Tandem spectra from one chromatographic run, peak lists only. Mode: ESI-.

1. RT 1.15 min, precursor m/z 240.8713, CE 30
strong (>30%): 240.871
medium (5-30%): 64.952 132.976 173.046 201.109

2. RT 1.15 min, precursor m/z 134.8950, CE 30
strong (>30%): 134.895
weak (<5%): 53.027 92.026 107.036 127.063

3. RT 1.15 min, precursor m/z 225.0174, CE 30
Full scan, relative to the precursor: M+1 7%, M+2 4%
strong (>30%): 56.637 73.585 84.936

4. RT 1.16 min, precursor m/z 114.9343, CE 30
strong (>30%): 114.935
medium (5-30%): 44.588 45.414 46.683 52.702 77.544 112.564

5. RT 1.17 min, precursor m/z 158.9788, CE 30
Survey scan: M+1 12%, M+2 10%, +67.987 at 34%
strong (>30%): 130.984
medium (5-30%): 70.853 114.989 147.762

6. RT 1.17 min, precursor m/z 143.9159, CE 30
strong (>30%): 99.926
medium (5-30%): 42.093 45.404 58.854 60.420 77.914 105.261 143.916

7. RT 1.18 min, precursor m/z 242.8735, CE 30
strong (>30%): 242.874
medium (5-30%): 60.015 146.962

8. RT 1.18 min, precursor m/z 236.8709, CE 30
strong (>30%): 236.871
medium (5-30%): 72.013 126.892 145.116 153.113 219.245

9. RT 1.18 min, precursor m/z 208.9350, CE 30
strong (>30%): 68.666 121.031 131.337

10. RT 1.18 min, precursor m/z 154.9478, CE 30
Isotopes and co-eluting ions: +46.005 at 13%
strong (>30%): 111.020 154.948
medium (5-30%): 81.030 89.866 108.100

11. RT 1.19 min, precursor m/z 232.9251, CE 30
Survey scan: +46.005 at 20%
strong (>30%): 53.687 77.721 88.525 111.160 144.329 153.703 214.916 232.926

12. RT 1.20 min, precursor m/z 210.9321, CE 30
strong (>30%): 126.842 129.940 154.051

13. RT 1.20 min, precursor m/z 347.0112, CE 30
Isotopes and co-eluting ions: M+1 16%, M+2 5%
strong (>30%): 173.046
medium (5-30%): 93.586 114.727 126.882 128.625 229.856

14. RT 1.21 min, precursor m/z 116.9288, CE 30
strong (>30%): 116.929
weak (<5%): 73.030 99.926

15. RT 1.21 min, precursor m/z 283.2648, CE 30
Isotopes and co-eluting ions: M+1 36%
strong (>30%): 125.007 283.265

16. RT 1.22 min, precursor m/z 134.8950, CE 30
strong (>30%): 134.895
medium (5-30%): 40.959

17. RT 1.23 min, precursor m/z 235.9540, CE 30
strong (>30%): 52.176 91.747 106.894 145.665

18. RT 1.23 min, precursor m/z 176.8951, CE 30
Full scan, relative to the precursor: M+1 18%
strong (>30%): 49.564 51.619 53.055 62.988 70.431 73.488 73.666 77.735 100.152 176.896

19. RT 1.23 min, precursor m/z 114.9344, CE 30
strong (>30%): 114.934
medium (5-30%): 50.977 71.014 98.123 98.865

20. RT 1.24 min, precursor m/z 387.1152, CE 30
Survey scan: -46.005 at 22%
strong (>30%): 55.536 56.502 90.280 98.705 111.943

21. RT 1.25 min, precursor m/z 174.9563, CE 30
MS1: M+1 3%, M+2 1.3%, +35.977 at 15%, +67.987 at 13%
strong (>30%): 146.962
medium (5-30%): 44.998 112.049 118.966 130.059 155.947 156.943 174.956
weak (<5%): 86.033 130.023

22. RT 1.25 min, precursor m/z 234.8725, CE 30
strong (>30%): 234.873
medium (5-30%): 69.138 69.984 72.500 98.367 107.859 127.824 229.511

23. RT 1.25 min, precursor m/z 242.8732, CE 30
strong (>30%): 146.962 174.956 242.873
medium (5-30%): 53.522 53.787 66.422 73.686 135.216 146.662

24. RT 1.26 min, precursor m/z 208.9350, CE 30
strong (>30%): 91.055 164.206

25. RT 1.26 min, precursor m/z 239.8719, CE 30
strong (>30%): 239.873
medium (5-30%): 51.007 179.192 182.989 194.909

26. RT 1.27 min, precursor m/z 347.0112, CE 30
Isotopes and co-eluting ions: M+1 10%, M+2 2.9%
strong (>30%): 173.046
medium (5-30%): 53.012 69.928 72.878 215.025 328.753

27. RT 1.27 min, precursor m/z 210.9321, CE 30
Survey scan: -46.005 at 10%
strong (>30%): 53.034 64.107 71.926 83.777 99.881 112.805

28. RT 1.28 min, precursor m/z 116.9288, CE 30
strong (>30%): 116.929
weak (<5%): 73.030 99.926

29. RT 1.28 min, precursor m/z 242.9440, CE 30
strong (>30%): 52.060 73.969 73.996 141.027 146.962

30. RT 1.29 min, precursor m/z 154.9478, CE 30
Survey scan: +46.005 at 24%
strong (>30%): 111.021 154.948
medium (5-30%): 48.252 86.838

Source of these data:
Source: Staphylococcus xylosus
Mass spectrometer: Thermo Orbitrap Exploris 120
Method: negative ion mode
Strain: isolate E63
Group: psychrophile
Treatment: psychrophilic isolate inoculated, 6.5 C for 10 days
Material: sterilized milk culture
This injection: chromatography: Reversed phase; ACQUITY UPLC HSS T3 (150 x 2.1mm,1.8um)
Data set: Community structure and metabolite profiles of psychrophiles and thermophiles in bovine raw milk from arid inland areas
